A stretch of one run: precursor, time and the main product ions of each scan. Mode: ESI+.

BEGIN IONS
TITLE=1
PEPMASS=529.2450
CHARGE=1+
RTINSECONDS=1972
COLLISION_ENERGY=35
520.0051 7
512.2388 11
511.2421 38
493.3354 14
485.2429 4
445.3994 4
367.2473 100
349.2224 21
348.1241 4
331.2420 14
313.3671 6
301.0089 4
296.2090 7
271.0695 6
249.1440 4
247.0796 14
229.0612 10
205.0706 6
END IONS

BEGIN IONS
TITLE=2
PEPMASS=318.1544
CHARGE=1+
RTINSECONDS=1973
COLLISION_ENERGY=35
300.9316 100
300.2393 24
298.6889 5
289.9488 3
283.1140 3
264.9154 86
246.9137 40
229.0811 36
228.2638 2
204.8642 58
187.0381 7
179.9726 5
END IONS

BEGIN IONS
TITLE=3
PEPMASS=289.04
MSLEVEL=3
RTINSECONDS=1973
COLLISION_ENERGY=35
271.2351 86
270.5668 49
260.9372 42
253.0211 100
243.1053 30
240.9869 15
229.0695 23
212.8736 18
210.9014 38
199.0675 19
197.0027 11
191.0469 12
172.6809 8
168.9599 13
153.0816 11
145.0244 6
135.1137 7
98.9939 13
END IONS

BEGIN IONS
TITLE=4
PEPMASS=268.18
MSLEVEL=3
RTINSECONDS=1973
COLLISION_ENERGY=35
252.3538 7
212.9573 7
212.1428 100
156.0347 3
END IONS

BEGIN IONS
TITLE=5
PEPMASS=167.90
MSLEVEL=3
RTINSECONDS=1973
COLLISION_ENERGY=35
149.8786 47
140.1220 6
138.0030 23
126.8898 17
126.0464 72
123.8273 6
122.1235 4
109.9669 100
98.0858 3
END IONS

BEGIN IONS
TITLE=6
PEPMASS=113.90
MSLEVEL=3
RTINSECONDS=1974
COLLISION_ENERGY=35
95.9601 100
END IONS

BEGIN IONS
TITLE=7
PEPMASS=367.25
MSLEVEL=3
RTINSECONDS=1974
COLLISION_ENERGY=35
350.2629 9
348.9438 100
331.3553 28
313.1810 8
276.3477 9
271.2468 25
247.0545 33
230.1524 13
229.3113 34
205.1964 11
188.0096 7
173.3795 94
143.9128 11
END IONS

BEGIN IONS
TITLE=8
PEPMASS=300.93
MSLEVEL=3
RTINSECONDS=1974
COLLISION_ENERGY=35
270.3824 29
265.0375 38
254.2802 17
240.0021 61
226.1526 100
183.9316 26
END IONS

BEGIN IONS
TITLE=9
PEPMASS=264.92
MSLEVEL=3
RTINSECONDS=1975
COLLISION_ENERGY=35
247.1776 100
235.2851 21
217.2047 3
216.0668 5
193.1042 13
END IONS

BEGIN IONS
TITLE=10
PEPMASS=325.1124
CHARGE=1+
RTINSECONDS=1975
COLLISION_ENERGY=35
307.0555 18
289.0444 100
288.3398 27
270.9880 32
269.1215 22
268.1579 50
258.7137 31
253.0374 14
247.0316 3
223.0834 3
216.9813 3
212.0866 3
198.9736 2
144.8565 7
126.9260 3
END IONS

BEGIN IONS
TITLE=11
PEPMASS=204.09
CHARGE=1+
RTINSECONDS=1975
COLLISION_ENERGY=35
186.0855 41
167.9103 100
161.9645 2
156.0193 22
150.0530 8
143.9209 13
137.9624 25
126.9670 3
125.9137 22
113.9671 66
95.9756 15
END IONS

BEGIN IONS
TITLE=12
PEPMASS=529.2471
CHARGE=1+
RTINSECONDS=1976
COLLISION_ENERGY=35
519.7255 6
512.3351 12
511.3459 28
510.7136 9
493.2259 10
481.4119 3
475.3434 7
438.2531 3
367.1345 100
349.2444 17
348.1131 5
331.4068 5
314.2871 6
296.0773 7
271.0378 5
247.2352 17
229.0863 4
205.0614 6
END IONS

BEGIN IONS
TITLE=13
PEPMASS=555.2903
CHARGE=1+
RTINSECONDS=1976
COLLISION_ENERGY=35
543.1666 8
538.1978 3
537.2700 21
519.3005 3
513.1689 2
501.4307 5
430.2675 2
423.9200 4
409.2407 5
390.2618 6
347.4271 2
332.9673 8
301.0497 3
205.0675 100
188.0811 40
END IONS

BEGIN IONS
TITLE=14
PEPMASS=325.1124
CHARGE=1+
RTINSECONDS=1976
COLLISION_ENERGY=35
309.0392 2
308.1565 33
289.7377 100
280.0806 3
272.1237 24
270.1671 11
269.1563 59
268.3318 11
260.0745 11
258.8489 3
254.0311 7
244.0609 3
236.0948 5
217.9114 2
194.0901 5
164.0122 4
162.9783 6
126.9547 6
END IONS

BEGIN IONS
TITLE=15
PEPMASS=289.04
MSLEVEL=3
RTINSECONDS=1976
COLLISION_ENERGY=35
271.0373 98
253.0715 100
243.2254 31
229.1657 19
225.0674 21
223.1852 19
211.0802 23
197.2571 5
171.0944 7
163.0840 18
160.9709 10
145.1212 11
127.0086 26
END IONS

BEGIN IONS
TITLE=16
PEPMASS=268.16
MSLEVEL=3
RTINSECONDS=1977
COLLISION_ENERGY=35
252.1359 9
212.0551 100
184.2385 2
END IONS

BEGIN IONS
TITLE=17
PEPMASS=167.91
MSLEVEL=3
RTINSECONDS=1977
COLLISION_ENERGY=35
149.9531 63
140.0194 4
137.9481 27
127.0582 15
125.9988 60
125.2811 6
121.8715 15
109.9501 100
END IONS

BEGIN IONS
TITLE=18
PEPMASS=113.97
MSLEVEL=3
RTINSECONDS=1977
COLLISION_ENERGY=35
95.9298 100
END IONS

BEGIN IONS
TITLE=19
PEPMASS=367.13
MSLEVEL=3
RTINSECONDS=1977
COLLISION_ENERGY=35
350.3573 22
349.0835 63
331.2048 19
321.4403 8
276.2365 8
271.1619 10
247.0018 100
229.2556 31
205.0436 26
200.9620 11
192.2207 10
144.1198 9
END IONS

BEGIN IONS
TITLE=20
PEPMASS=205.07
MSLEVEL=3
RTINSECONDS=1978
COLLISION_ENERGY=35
188.0363 100
END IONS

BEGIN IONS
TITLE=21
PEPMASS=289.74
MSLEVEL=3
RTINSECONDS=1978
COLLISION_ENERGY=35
181.0914 100
END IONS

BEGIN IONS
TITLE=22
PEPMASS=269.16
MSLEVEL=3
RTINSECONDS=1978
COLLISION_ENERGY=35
253.2848 18
213.1024 100
212.1099 30
END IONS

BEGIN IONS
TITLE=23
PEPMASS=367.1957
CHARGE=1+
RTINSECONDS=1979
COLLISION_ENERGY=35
358.1435 9
350.1760 7
349.2192 100
331.1186 14
307.1596 4
298.2195 6
296.2399 5
283.1181 4
280.0438 4
277.1091 7
275.9406 5
271.0952 7
247.1136 22
230.2674 4
229.1488 16
216.9753 11
204.8789 69
187.0082 27
END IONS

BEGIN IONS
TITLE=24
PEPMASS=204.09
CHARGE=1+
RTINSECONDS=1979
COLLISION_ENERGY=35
186.0330 32
167.9598 100
155.9520 20
149.9571 9
144.9820 4
144.0244 10
138.0514 22
127.1268 2
125.9191 25
113.9225 54
110.0233 2
97.0489 2
95.9377 10
END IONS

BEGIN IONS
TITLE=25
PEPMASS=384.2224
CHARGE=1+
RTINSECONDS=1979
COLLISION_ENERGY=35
366.9133 100
365.7375 4
324.9523 2
294.2282 3
204.9355 18
187.0905 9
END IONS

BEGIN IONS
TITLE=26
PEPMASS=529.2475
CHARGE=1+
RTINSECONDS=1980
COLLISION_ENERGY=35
520.3016 4
512.2090 4
511.2836 58
493.3768 18
438.3497 6
409.2193 4
391.3486 4
367.1730 100
349.3555 14
348.2853 3
346.8621 3
330.9697 3
270.8063 6
248.8684 3
247.1483 6
229.1443 8
205.2141 5
188.1168 3
END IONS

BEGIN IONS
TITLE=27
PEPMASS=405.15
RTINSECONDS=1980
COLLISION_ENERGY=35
387.0374 75
385.2191 100
377.3042 10
369.1498 26
341.1583 7
338.2314 4
320.9590 4
295.3528 2
290.0984 9
255.8000 9
242.9064 3
210.0705 7
205.1792 11
187.8755 3
END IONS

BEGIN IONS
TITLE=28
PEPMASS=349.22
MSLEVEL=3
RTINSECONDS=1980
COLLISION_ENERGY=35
334.2822 42
332.5996 22
331.2415 100
321.4262 13
313.2317 17
303.3071 32
284.2457 9
283.4397 17
276.4677 8
271.2354 25
259.3137 20
246.9843 16
205.0311 24
202.3480 30
187.0470 22
168.7233 7
147.1663 7
143.9212 15
END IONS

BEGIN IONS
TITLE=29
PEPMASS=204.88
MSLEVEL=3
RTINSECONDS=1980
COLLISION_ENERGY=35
188.1718 43
169.2659 43
157.0736 100
125.8737 39
END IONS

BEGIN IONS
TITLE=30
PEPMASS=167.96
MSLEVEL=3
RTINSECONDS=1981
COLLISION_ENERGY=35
150.0181 66
140.0379 5
138.0641 27
127.1307 11
125.9497 72
122.0829 4
109.9795 100
108.0095 3
96.9231 4
END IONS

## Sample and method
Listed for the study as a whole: food metagenome, blank sample
Mass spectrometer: LTQ-FT (Thermo Fisher Scientific)
Sample: food: Honey; organism: food metagenome
Project: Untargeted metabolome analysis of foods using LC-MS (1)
